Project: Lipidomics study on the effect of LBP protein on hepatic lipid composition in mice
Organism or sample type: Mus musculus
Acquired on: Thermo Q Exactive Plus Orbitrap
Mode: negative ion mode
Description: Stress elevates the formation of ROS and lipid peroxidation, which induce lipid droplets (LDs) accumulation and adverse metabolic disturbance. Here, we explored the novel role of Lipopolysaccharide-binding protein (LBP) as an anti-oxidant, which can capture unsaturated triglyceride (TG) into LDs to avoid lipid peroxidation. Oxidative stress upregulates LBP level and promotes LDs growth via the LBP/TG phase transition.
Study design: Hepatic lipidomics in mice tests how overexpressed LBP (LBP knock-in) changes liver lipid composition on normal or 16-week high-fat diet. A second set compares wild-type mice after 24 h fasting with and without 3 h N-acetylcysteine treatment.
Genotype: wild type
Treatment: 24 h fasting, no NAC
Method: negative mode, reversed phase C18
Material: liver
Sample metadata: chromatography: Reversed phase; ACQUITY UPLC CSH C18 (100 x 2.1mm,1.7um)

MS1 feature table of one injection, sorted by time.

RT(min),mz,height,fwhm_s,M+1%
5.76,427.158,2.0e5,9,27
5.76,743.511,9.4e4,14,45
5.76,397.169,6.6e4,6,-
5.76,660.408,5.9e4,9,-
5.78,293.176,1.0e6,24,-
5.78,236.105,1.5e5,24,-
5.78,221.154,1.0e5,25,-
5.78,733.484,8.8e4,11,47
5.78,743.455,6.4e4,7,-
5.78,662.422,6.1e4,14,-
5.81,867.559,1.4e5,7,-
5.81,776.488,8.5e4,18,41
5.81,673.393,6.0e4,7,-
5.83,605.407,8.3e5,8,47
5.83,794.499,5.9e5,18,45
5.83,909.491,5.5e5,8,53
5.83,465.341,5.1e5,10,33
5.83,778.504,3.6e5,21,42
5.83,458.145,3.4e5,11,-
5.83,210.376,3.2e5,7,-
5.83,977.478,2.1e5,8,59
5.83,786.508,1.8e5,8,41
5.83,210.382,1.5e5,7,-
5.83,1045.468,1.3e5,8,52
5.83,536.370,1.1e5,8,-
5.83,803.487,1.0e5,11,-
5.83,505.372,9.0e4,13,-
5.83,464.878,8.6e4,12,-
5.83,829.503,8.3e4,7,-
5.83,353.200,8.0e4,14,-
5.83,372.901,7.9e4,13,-
5.83,279.039,7.8e4,10,-
5.83,853.503,7.7e4,7,68
5.83,946.492,7.6e4,12,-
5.83,393.894,7.3e4,14,-
5.83,458.862,7.2e4,10,-
5.83,1113.452,6.3e4,7,-
5.83,439.888,6.1e4,11,-
5.83,643.416,6.0e4,10,56
5.83,279.163,5.7e4,8,-
